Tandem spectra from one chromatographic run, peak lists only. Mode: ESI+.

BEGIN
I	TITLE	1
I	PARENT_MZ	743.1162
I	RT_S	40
105.0696|162
106.0759|12
122.0957|64
540.0026|32
558.0095|17
622.0287|999
622.1605|10
623.0303|147
624.0350|30
END

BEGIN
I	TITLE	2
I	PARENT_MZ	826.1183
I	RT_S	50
146.0601|26
188.0705|310
189.0738|48
205.0968|95
206.1001|17
540.0043|22
622.0287|999
623.0314|141
624.0316|18
END

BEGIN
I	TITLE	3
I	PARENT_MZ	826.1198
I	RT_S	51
146.0596|26
188.0704|314
189.0750|36
205.0975|82
540.0043|22
622.0286|999
623.0323|140
624.0371|23
END

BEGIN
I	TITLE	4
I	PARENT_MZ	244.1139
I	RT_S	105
79.0605|437
130.0633|787
131.0569|414
143.0729|999
145.0820|419
156.0809|495
168.0839|630
170.0963|419
171.0890|653
181.0906|679
183.0933|423
198.1118|617
199.1284|576
216.0275|405
END

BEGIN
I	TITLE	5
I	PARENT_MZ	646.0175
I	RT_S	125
150.0531|65
170.0498|62
175.0367|138
188.0718|67
204.0693|70
221.1300|77
257.1796|83
304.6823|71
338.1236|81
341.1204|66
381.0311|68
444.7539|66
491.1352|70
644.0135|999
END

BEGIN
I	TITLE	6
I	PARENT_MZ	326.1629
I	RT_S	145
86.0989|106
134.1048|96
149.0611|285
162.0438|107
165.0551|999
165.0916|140
174.0535|162
195.0644|204
211.0805|96
224.0840|93
224.1140|93
242.1366|86
275.0390|85
282.1317|116
END

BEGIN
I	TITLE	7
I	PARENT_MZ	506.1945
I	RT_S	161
119.0753|121
120.0820|139
136.0763|229
176.0673|155
252.1021|117
254.1165|341
269.1284|670
270.1321|103
298.1071|189
315.1346|999
316.1411|152
433.1752|169
478.1885|172
479.1922|107
END

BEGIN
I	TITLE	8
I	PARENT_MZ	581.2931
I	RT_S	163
102.0919|95
118.0684|124
150.0752|44
198.1264|65
229.1262|45
301.0728|48
302.1961|81
304.1323|46
418.1322|53
441.3358|55
501.3353|999
502.3382|343
503.3399|88
581.2925|250
END

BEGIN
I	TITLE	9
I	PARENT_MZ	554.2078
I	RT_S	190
81.0370|22
91.0556|23
129.0734|23
158.0644|22
159.0871|31
173.1275|25
181.0864|30
182.0926|121
183.1024|999
184.1052|122
207.0386|23
247.1148|23
254.1465|23
552.2261|22
END

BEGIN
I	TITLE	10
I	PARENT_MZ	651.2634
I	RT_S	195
100.0750|51
244.1259|49
261.1259|62
285.1195|61
303.1324|562
304.1448|53
319.1303|70
321.1442|999
322.1448|206
323.1577|75
407.1354|54
428.0823|69
466.2099|89
497.2136|59
END

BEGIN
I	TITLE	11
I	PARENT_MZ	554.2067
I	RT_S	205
159.0757|15
180.0771|16
181.0864|26
182.0958|150
183.1026|999
184.1053|154
186.1006|15
195.0813|16
259.0493|20
274.0915|18
275.1178|15
403.0629|17
442.1778|16
466.1102|15
END

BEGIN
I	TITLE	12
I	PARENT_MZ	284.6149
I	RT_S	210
99.0644|430
122.1011|93
166.0741|81
169.0915|109
177.0847|94
183.1046|999
184.1059|264
197.1173|552
198.1218|205
200.1244|83
205.1166|128
206.1086|88
213.0995|108
224.0841|112
END

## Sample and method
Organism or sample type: Mus musculus
MS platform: impact
This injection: extract: methanol-water (1:1); health: healthy; method: C18 RP-UHPLC, Bruker Maxis Impact, positive ESI; material: caecum tissue
Title: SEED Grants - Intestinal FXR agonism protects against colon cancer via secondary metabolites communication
